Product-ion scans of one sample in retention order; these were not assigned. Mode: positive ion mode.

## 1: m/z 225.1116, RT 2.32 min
225.1101 | 999
164.0710 | 118
161.0958 | 111
207.1004 | 98
93.0705 | 89
58.0655 | 63

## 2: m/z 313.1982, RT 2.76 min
313.1964 | 999
248.9002 | 391
266.9107 | 211
192.9108 | 189
84.9598 | 157
174.9010 | 62
295.2052 | 54
247.9476 | 36
231.1371 | 36
68.9694 | 32

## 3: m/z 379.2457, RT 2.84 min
379.2482 | 999
120.0448 | 379
187.1435 | 78
62.9060 | 64
57.0241 | 63
85.0935 | 60

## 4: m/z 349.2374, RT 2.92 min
349.2381 | 999
295.2053 | 224
159.1172 | 117
86.0965 | 117
313.2163 | 115
93.0697 | 86
331.1921 | 81
81.0701 | 78
145.1013 | 76
133.1013 | 71
157.1024 | 69
332.2262 | 66
161.0388 | 63
147.1170 | 63

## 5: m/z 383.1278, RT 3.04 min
301.1541 | 999
302.1581 | 119
273.1597 | 99
259.1422 | 36
146.0773 | 23

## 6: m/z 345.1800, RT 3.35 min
327.1674 | 999
345.1749 | 523
190.0840 | 236
281.0704 | 173
70.0655 | 94
178.0844 | 60
328.1685 | 49
123.9207 | 47
250.3007 | 40
127.8294 | 39

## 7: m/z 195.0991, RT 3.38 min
113.9638 | 999
131.9743 | 518
135.0441 | 317
72.9374 | 169
71.9522 | 141
195.0996 | 85
58.0657 | 72
130.9887 | 61
112.9786 | 61
108.0810 | 46
154.9900 | 41
136.0472 | 37
135.1170 | 36
90.9478 | 35

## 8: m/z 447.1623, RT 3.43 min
447.1624 | 999
429.3050 | 103
95.0860 | 65
109.1011 | 54
56.9298 | 53

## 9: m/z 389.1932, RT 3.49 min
371.1828 | 999
371.2203 | 693
300.7383 | 228
321.8842 | 200
132.0109 | 196
346.0500 | 193
56.9251 | 141

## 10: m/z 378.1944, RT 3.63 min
215.1798 | 999
297.1515 | 174
133.1013 | 109
216.1835 | 79
343.1582 | 44
145.1013 | 41
159.1169 | 39
261.1851 | 38
314.1510 | 30
119.0856 | 25
361.1099 | 25
83.0858 | 17
281.1145 | 17
97.1012 | 17

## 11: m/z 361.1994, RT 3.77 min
319.1881 | 999
320.1915 | 422
361.2005 | 405
297.0642 | 37
160.1213 | 36
107.0860 | 35
90.9491 | 24
78.0566 | 23

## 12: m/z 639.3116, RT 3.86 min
345.1549 | 999
224.0661 | 764
389.1449 | 636
212.0659 | 556
514.2291 | 501
470.2378 | 205
639.3146 | 130
515.2351 | 106
346.1586 | 85
390.1492 | 37
337.1495 | 35
210.0526 | 30
225.0704 | 26
243.0471 | 21

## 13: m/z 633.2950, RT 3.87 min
383.1281 | 999
401.1384 | 541
508.2137 | 445
633.2985 | 248
384.1288 | 76
330.1790 | 73
423.7455 | 66
503.1833 | 65
209.9634 | 60
450.4711 | 54

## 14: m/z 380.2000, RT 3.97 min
157.1019 | 999
109.1016 | 640
225.1652 | 616
107.0861 | 609
95.0855 | 558
119.0859 | 556
199.1471 | 523
253.1985 | 516
171.1173 | 490
81.0705 | 471
169.1025 | 442
61.9542 | 348

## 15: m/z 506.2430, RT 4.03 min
483.2278 | 999
465.2210 | 124
501.2386 | 96
383.1871 | 66
401.2039 | 61
325.1349 | 56
240.0467 | 55
75.0546 | 49

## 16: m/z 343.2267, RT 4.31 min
325.2163 | 999
297.2208 | 629
269.1896 | 610
147.1162 | 498
121.1012 | 422
107.0855 | 327
159.1172 | 319
145.1015 | 318
135.1170 | 287
93.0700 | 286
133.1014 | 255
157.1017 | 248
171.1172 | 223
175.1115 | 147

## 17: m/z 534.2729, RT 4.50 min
447.2424 | 999
362.2325 | 962
511.2584 | 795
465.2530 | 684
429.2311 | 536
411.2217 | 309
493.2507 | 219
344.2247 | 188
466.2563 | 73
512.2665 | 69
483.2663 | 63
529.2698 | 57
534.2781 | 54
115.0777 | 44

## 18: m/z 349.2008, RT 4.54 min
285.1846 | 999
349.1992 | 502
139.0757 | 248
303.1951 | 235
331.1890 | 193
267.1752 | 181
257.1899 | 154
213.1268 | 130
105.0700 | 125
229.1216 | 108
199.1476 | 106
121.1013 | 104
195.1163 | 96
331.2249 | 57

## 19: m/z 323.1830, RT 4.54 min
323.1825 | 999
283.1293 | 65
287.1628 | 50
159.0396 | 48
81.0703 | 47
159.1162 | 44
293.9169 | 41
119.0847 | 36
85.0653 | 35
197.0100 | 34

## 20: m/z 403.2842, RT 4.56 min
367.2642 | 999
385.2759 | 978
403.2873 | 930
349.2536 | 346
159.1174 | 264
107.0857 | 250
121.1014 | 186
173.1334 | 177
157.1019 | 177
119.0858 | 172
145.1016 | 163
95.0857 | 159
109.1010 | 97
177.1268 | 93

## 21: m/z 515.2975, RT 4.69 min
515.2943 | 999
497.2889 | 163
148.1323 | 41
233.1004 | 38
221.1286 | 34

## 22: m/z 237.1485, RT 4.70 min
237.1468 | 999
135.0805 | 694
121.0649 | 523
219.1385 | 406
181.0859 | 347
81.0700 | 320
95.0858 | 316
93.0700 | 180
109.1011 | 165
195.1383 | 141
173.1327 | 129
79.0544 | 105
159.1169 | 104
191.1437 | 96

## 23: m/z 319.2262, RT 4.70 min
319.2297 | 999
273.2217 | 565
301.2153 | 516
255.2107 | 331
109.1015 | 280
159.1169 | 233
163.1117 | 230
105.0699 | 191
107.0857 | 188
93.0699 | 132
81.0702 | 125
193.1223 | 125
157.1017 | 114
194.1175 | 112

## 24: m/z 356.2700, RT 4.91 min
356.2672 | 999
159.1172 | 362
145.1015 | 325
213.1640 | 302
107.0857 | 258
147.1171 | 235
95.0857 | 220
161.1329 | 208
119.0856 | 207
81.0702 | 201
199.1483 | 194
133.1013 | 192
93.0699 | 187
105.0701 | 174

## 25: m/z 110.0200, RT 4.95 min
87.0043 | 999
96.0094 | 106
67.0547 | 97
77.9991 | 87
88.0044 | 54
81.0700 | 36
97.0097 | 35
72.9374 | 17
90.9477 | 12
55.0548 | 11

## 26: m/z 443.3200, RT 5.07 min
425.3167 | 999
426.3213 | 182
149.0964 | 180
147.1175 | 37
81.0703 | 35
93.0702 | 34
109.0769 | 33
109.1017 | 32
135.1171 | 30
95.0610 | 27
95.0859 | 27
135.0802 | 25
161.0959 | 22
327.8802 | 21

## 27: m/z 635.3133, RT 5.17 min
349.1437 | 999
367.1542 | 314
510.2290 | 202
224.0603 | 187
331.1357 | 179
456.2178 | 100
385.1440 | 93
242.0692 | 84
343.1389 | 83
350.1468 | 81
140.0680 | 38
254.0705 | 32
635.3210 | 29
372.1613 | 28

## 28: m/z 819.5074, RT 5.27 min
447.2421 | 999
429.2309 | 246
448.2444 | 130
430.2360 | 15
470.2509 | 14
398.1690 | 12
386.2788 | 12
479.7548 | 12
413.2668 | 12
275.0257 | 12
384.3034 | 11

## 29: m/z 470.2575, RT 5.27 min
447.2421 | 999
429.2311 | 268
448.2459 | 126
80.9480 | 65
171.1381 | 41
95.0856 | 17
109.1008 | 14
107.0856 | 13
121.1011 | 12
430.2309 | 12
254.1062 | 11

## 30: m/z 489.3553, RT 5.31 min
489.3617 | 999
448.2031 | 93
109.1013 | 84
466.2135 | 75
471.2755 | 72
132.1023 | 54
142.9996 | 47
415.2193 | 46
405.4143 | 46
146.0347 | 46
365.2010 | 44
86.0967 | 44
133.0405 | 42
68.9986 | 37

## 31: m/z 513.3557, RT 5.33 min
513.3588 | 999
431.2458 | 560
413.2368 | 510
449.2580 | 377
467.2671 | 231
423.3260 | 95
414.2398 | 76
345.2412 | 59
147.1145 | 50
176.8635 | 48
252.8055 | 47
105.0274 | 45
99.1304 | 45
50.8990 | 37

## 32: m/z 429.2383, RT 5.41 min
429.2391 | 999
121.1010 | 58
95.0856 | 44
133.1009 | 40
105.0701 | 39
159.1169 | 39
123.1157 | 37
107.0857 | 37
119.0858 | 34
109.1017 | 28

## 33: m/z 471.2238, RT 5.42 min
435.2482 | 999
80.9481 | 566
436.2522 | 107
413.2667 | 106
447.2435 | 84
465.2563 | 52
448.2449 | 38
471.2247 | 35
429.2321 | 35
466.2559 | 22

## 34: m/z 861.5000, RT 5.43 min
435.2485 | 999
471.2249 | 432
80.9481 | 290
413.2698 | 106
436.2560 | 56
777.8525 | 37
735.7750 | 34
267.7016 | 31
359.8392 | 29
268.3004 | 27

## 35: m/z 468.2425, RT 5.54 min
445.2261 | 999
80.9482 | 265
427.2160 | 247
433.2310 | 140
446.2296 | 102
411.2479 | 34
114.9684 | 23
81.0697 | 19
60.9875 | 17

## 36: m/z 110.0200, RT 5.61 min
87.0042 | 999
96.0094 | 120
77.9991 | 106
88.0042 | 81
67.0546 | 73
97.0094 | 55
81.0701 | 34
90.9477 | 31
72.9377 | 17
86.0068 | 16

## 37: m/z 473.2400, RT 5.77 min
80.9481 | 999
437.2626 | 131
82.9451 | 121
449.2579 | 68
473.2397 | 44
431.2452 | 35
450.2626 | 31
432.2491 | 26
413.2390 | 15
435.2473 | 14
436.2511 | 13
149.0960 | 12

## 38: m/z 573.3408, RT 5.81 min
202.0839 | 999
315.1675 | 641
327.1685 | 313
148.0732 | 181
146.0579 | 158
573.3401 | 78
327.2020 | 28
95.1301 | 20
148.1543 | 19
328.3825 | 18
245.8095 | 18

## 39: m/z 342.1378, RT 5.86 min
319.1220 | 999
189.0439 | 285
301.1105 | 135
207.0540 | 119
342.1393 | 84
146.0254 | 81
278.0085 | 75
240.7346 | 75
146.1734 | 74
81.0700 | 71

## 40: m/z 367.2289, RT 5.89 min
367.2325 | 999
173.0963 | 993
171.0807 | 216
225.1274 | 189
331.2060 | 127
211.1126 | 70
320.2549 | 54
239.1434 | 54
349.2164 | 54
181.1222 | 49
121.1011 | 45
105.0701 | 45
95.0859 | 44
163.1115 | 41

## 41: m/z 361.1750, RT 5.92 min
361.1748 | 999
321.1821 | 243
343.1648 | 162
62.9821 | 26
238.8642 | 21

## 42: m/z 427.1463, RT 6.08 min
359.1600 | 999
149.0961 | 294
360.1642 | 106
121.1008 | 31
107.0864 | 31
95.0853 | 28
76.9647 | 28
123.8796 | 24
117.9383 | 23
54.9501 | 21

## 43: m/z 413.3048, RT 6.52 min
395.2946 | 999
97.1014 | 301
159.1172 | 235
109.1012 | 224
377.2837 | 183
81.0702 | 160
269.1904 | 106
211.1479 | 103
147.1172 | 98
301.2173 | 95
229.1591 | 88
105.0700 | 86
173.1327 | 84
171.1166 | 81

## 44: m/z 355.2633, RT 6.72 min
355.2613 | 999
159.1173 | 281
337.2527 | 220
107.0856 | 113
145.1016 | 96
81.0703 | 86
199.1487 | 83
213.1633 | 80
93.0703 | 77
109.1014 | 70
105.0697 | 63
295.9684 | 58
121.1013 | 58
175.1481 | 57

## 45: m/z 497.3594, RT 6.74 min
497.3641 | 999
433.2646 | 354
451.2748 | 169
345.2416 | 83
435.2839 | 75
273.0772 | 75
89.0449 | 73
76.8826 | 58
61.8979 | 57

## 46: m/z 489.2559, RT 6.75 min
421.2694 | 999
90.9768 | 256
422.2725 | 102
489.2580 | 74
325.0246 | 59
316.7114 | 54
234.8123 | 51
81.0701 | 45
185.9762 | 45
110.9510 | 43

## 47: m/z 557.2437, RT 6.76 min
421.2685 | 999
90.9768 | 465
489.2548 | 193
449.3629 | 70
476.4167 | 62
507.6161 | 62
296.2149 | 60
88.0133 | 48
51.0042 | 41

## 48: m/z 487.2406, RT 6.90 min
419.2531 | 999
90.9768 | 122
420.2586 | 61
444.1058 | 36
347.8715 | 30
88.8782 | 25

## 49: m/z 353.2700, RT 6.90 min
353.2663 | 999
80.9482 | 116
90.9768 | 105
279.8155 | 31
130.9860 | 30
89.9678 | 29
294.7982 | 29
339.8279 | 29
110.8807 | 28
95.8703 | 27
104.0642 | 25
109.8816 | 25

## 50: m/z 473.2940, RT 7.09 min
187.1118 | 999
64.9777 | 281
200.9523 | 239
188.1149 | 74
315.1945 | 67
441.9419 | 38
257.7470 | 36
129.0655 | 36

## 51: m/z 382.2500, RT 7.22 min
382.2480 | 999
247.2031 | 354
107.6135 | 52
91.6348 | 49
155.5663 | 49
150.7439 | 47
54.1191 | 47
142.6592 | 46
138.0817 | 45
51.6663 | 38
67.3140 | 38
55.6558 | 37
66.4667 | 37

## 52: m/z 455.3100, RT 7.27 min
455.3129 | 999
355.2622 | 168
289.5410 | 53
142.2074 | 42
335.3498 | 40
122.4728 | 38
158.7410 | 37
84.5901 | 35
65.7555 | 31
66.2037 | 31

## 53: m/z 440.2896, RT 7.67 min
440.2889 | 999
277.2145 | 206
90.9768 | 78
186.0654 | 59
191.1791 | 51
55.0209 | 39
121.8860 | 39

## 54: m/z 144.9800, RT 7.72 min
121.9662 | 999
62.9295 | 193
103.9556 | 122
144.9823 | 52
122.9696 | 11
100.1121 | 11

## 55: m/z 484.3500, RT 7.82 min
484.3505 | 999
321.2770 | 505
349.2125 | 203
475.8254 | 55
81.0062 | 54
187.9165 | 51
90.9776 | 51
211.2019 | 50
160.1445 | 47
64.9779 | 44

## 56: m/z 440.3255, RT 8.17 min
440.3264 | 999
158.0335 | 199
90.9769 | 111
305.2800 | 91
427.6684 | 67
204.2437 | 55
407.2549 | 50
56.0370 | 45
67.0581 | 40

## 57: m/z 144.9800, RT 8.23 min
121.9662 | 999
62.9295 | 182
103.9556 | 109
144.9822 | 59
100.1121 | 11
122.9701 | 10

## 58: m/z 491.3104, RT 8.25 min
491.3102 | 999
341.2433 | 254
90.9767 | 186
421.6845 | 56
218.9203 | 46
82.9452 | 38
78.9692 | 37
78.9310 | 36
96.9619 | 33

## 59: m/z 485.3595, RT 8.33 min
485.3603 | 999
64.9778 | 125
108.8939 | 68
232.9496 | 63
482.8730 | 57
73.0395 | 52
159.0866 | 49

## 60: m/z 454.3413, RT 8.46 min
454.3419 | 999
172.0492 | 175
305.2810 | 91
151.0839 | 11

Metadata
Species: Rattus norvegicus
Mass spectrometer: Q Exactive
Preparation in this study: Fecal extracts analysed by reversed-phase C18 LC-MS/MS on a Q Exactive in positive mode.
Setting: chronic disruption of rhythms
Treatment: prebiotic diet
Material: feces
Project: ONR Primary - Rat - fecal
Repository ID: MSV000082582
